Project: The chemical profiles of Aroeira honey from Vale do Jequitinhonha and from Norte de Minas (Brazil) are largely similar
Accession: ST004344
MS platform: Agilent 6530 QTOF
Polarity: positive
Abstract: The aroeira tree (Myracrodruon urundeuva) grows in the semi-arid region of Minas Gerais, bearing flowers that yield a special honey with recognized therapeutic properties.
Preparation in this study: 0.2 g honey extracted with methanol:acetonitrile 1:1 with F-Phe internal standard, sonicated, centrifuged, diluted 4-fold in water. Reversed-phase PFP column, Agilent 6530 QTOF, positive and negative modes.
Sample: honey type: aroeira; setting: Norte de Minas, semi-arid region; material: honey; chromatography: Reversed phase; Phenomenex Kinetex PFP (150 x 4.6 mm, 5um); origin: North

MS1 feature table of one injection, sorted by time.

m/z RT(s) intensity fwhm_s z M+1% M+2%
191.103 709 3.7e3 6 1 17 -
111.042 709 3.4e3 4 - - -
209.115 709 3.2e3 5 - - -
291.194 709 3.0e3 14 1 26 -
289.102 709 2.9e3 3 - - -
246.204 709 2.6e3 5 - - -
240.939 709 2.5e3 7 - - -
317.119 709 2.2e3 14 - - -
355.173 709 2.0e3 12 - - -
153.129 709 1.7e3 4 - - -
253.101 709 1.7e3 8 - - -
303.145 709 1.7e3 30 - - -
361.212 709 1.3e3 8 - - -
305.067 709 1.3e3 5 - - -
311.139 709 1.2e3 11 - - -
131.083 709 1.0e3 7 - - -
309.202 709 9.7e2 6 - - -
230.116 709 4.0e3 3 1 22 -
181.120 709 3.0e3 5 - - -
382.150 709 1.9e3 9 - - -
163.112 709 1.8e3 6 - - -
111.083 709 1.5e3 5 - - -
135.079 709 1.5e3 15 - - -
281.043 709 1.5e3 13 - - -
136.020 709 1.3e3 7 - - -
283.115 709 1.3e3 6 - - -
210.146 709 1.2e3 4 - - -
195.098 709 1.2e3 5 - - -
405.247 709 1.0e3 4 - - -
316.116 710 3.8e3 5 - - -
118.084 710 2.9e3 30 - - -
315.106 710 2.5e3 7 - - -
270.113 710 1.7e3 7 - - -
271.114 710 1.5e3 5 - - -
149.095 710 1.3e3 6 - - -
383.158 710 1.3e3 2 - - -
287.143 710 1.2e3 4 - - -
227.125 710 9.8e2 4 - - -
243.154 710 2.2e3 6 - - -
449.789 710 1.5e3 29 - - -
137.095 710 1.4e3 9 - - -
441.799 710 1.3e3 18 - - -
154.060 710 1.3e3 5 - - -
271.151 710 1.2e3 7 - - -
316.156 710 1.2e3 4 - - -
425.209 710 1.1e3 6 - - -
167.033 710 1.1e3 17 - - -
353.149 711 1.9e3 5 - - -
105.068 711 1.9e3 11 - - -
281.097 711 1.2e3 10 - - -
235.095 711 1.2e3 5 - - -
102.090 711 1.1e3 20 - - -
120.952 711 1.1e3 15 - - -
270.147 711 3.2e3 5 - - -
213.146 711 2.8e3 8 - - -
273.168 711 1.5e3 3 - - -
110.068 711 1.4e3 10 - - -
454.200 711 1.2e3 4 - - -
455.195 711 1.0e3 4 - - -
165.053 712 1.3e3 13 - - -
421.072 712 1.2e3 5 - - -
186.143 712 9.9e2 5 - - -
363.164 712 9.7e2 6 - - -
581.277 712 3.7e3 5 1 31 -
235.089 712 1.0e3 11 - - -
158.152 713 3.6e3 38 - - -
365.110 713 3.0e3 7 - - -
149.058 713 2.4e3 10 - - -
275.116 713 2.3e3 5 - - -
257.103 713 1.7e3 5 - - -
279.064 713 1.4e3 8 - - -
143.061 713 1.2e3 19 - - -
223.129 713 1.0e3 11 - - -
129.100 713 2.2e3 15 - - -
223.092 713 1.5e3 6 - - -
337.117 713 1.4e3 6 - - -
185.114 713 1.1e3 4 - - -
253.140 714 3.2e3 8 - - -
217.105 714 1.5e3 15 - - -
405.107 714 1.5e3 4 - - -
201.014 714 1.3e3 6 - - -
151.029 714 9.8e2 12 - - -
293.128 715 2.0e3 8 1 27 -
122.125 715 1.6e3 4 - - -
245.076 715 1.4e3 17 - - -
239.087 715 1.1e3 3 - - -
943.992 715 2.1e3 8 - - -
211.085 715 2.0e3 7 - - -
441.173 715 1.6e3 7 - - -
265.142 716 3.6e3 4 - - -
310.129 716 1.3e3 3 - - -
281.174 716 1.1e3 7 - - -
151.074 716 1.1e3 19 - - -
273.218 716 1.1e3 7 - - -
269.131 716 1.1e3 6 - - -
151.109 716 1.1e3 6 - - -
243.938 716 1.0e3 24 - - -
309.128 716 3.5e3 5 - - -
297.238 716 3.0e3 32 1 26 -
396.180 716 2.7e3 5 1 40 -
297.118 716 2.4e3 5 - - -
405.247 716 2.2e3 8 - - -
249.109 716 2.2e3 7 - - -
163.072 716 1.7e3 9 - - -
455.182 716 1.6e3 6 1 45 -
265.022 716 1.4e3 11 - - -
119.084 716 1.3e3 17 - - -
361.096 716 1.3e3 16 - - -
363.170 716 1.1e3 8 - - -
264.173 716 1.0e3 9 - - -
349.186 716 1.0e3 2 - - -
161.058 717 2.4e3 15 - - -
201.122 717 1.9e3 7 - - -
209.080 717 1.5e3 5 - - -
233.127 717 1.4e3 6 - - -
287.122 717 1.1e3 4 - - -
170.995 717 1.0e3 15 - - -
220.110 717 3.5e3 4 - - -
121.027 717 3.2e3 15 - - -
348.122 717 2.7e3 37 - - -
393.296 717 2.3e3 47 1 39 -
130.063 717 1.7e3 7 - - -
132.098 717 1.6e3 4 - - -
123.114 717 1.5e3 10 - - -
346.119 717 1.4e3 4 - - -
349.101 717 1.4e3 4 - - -
251.160 717 1.3e3 5 - - -
153.134 717 1.0e3 9 - - -
207.100 717 1.0e3 10 - - -
176.984 718 1.9e3 5 - - -
428.161 718 1.3e3 5 - - -
339.135 718 1.3e3 8 - - -
303.109 718 1.1e3 4 - - -
263.164 718 9.9e2 7 - - -
445.795 718 3.1e3 85 - - -
450.242 718 2.3e3 6 2 64 -
179.143 718 1.1e3 8 - - -
325.269 718 1.0e3 30 - - -
273.129 719 1.8e3 5 - - -
365.114 719 1.7e3 7 - - -
476.213 719 1.6e3 5 - - -
313.174 719 1.5e3 19 - - -
241.087 719 1.4e3 6 - - -
441.804 719 1.2e3 6 - - -
150.089 719 1.1e3 6 - - -
317.121 719 1.1e3 6 - - -
133.063 719 1.0e3 14 - - -
313.125 719 2.5e3 7 - - -
267.117 719 2.1e3 5 - - -
150.110 719 1.6e3 8 - - -
281.170 719 1.1e3 5 - - -
121.099 719 1.1e3 4 - - -
104.106 719 1.0e3 18 - - -
193.157 719 9.8e2 12 - - -
367.164 720 3.6e3 5 - - -
149.059 720 2.6e3 3 - - -
352.096 720 1.7e3 11 - - -
122.128 720 1.6e3 5 - - -
299.158 720 1.6e3 6 - - -
136.112 720 1.5e3 5 - - -
261.042 720 1.4e3 8 - - -
355.166 720 1.3e3 5 - - -
127.071 720 1.0e3 11 - - -
240.942 720 2.6e3 19 - - -
102.127 720 2.4e3 12 - - -
223.131 720 1.9e3 5 - - -
137.962 720 1.3e3 17 - - -
353.301 720 1.0e3 17 - - -
330.173 720 1.0e3 4 - - -
353.242 721 2.1e3 3 - - -
109.073 721 2.1e3 7 - - -
348.085 721 2.1e3 21 - - -
446.797 721 1.3e3 6 - - -
137.061 721 1.3e3 8 - - -
112.954 721 1.3e3 7 - - -
234.147 721 1.1e3 23 - - -
355.127 721 2.8e3 5 - - -
379.200 721 2.7e3 3 - - -
299.117 721 2.5e3 9 - - -
159.081 721 2.1e3 19 - - -
378.118 721 1.7e3 3 - - -
158.189 721 1.3e3 6 - - -
111.088 721 1.3e3 6 - - -
382.145 721 1.2e3 5 - - -
325.070 721 1.2e3 4 - - -
118.065 721 9.9e2 7 - - -
167.106 721 9.8e2 14 - - -
241.118 721 9.6e2 6 - - -
625.305 722 2.1e3 3 - - -
477.820 722 1.1e3 15 - - -
225.110 723 9.7e2 7 - - -
143.959 724 2.8e3 6 - - -
307.191 724 1.0e3 7 - - -
199.075 724 1.0e3 4 - - -
239.085 724 1.0e3 5 - - -
205.085 725 2.3e3 5 - - -
159.083 725 1.5e3 5 - - -
184.985 725 1.5e3 5 - - -
185.041 725 1.4e3 4 - - -
137.132 725 1.4e3 7 - - -
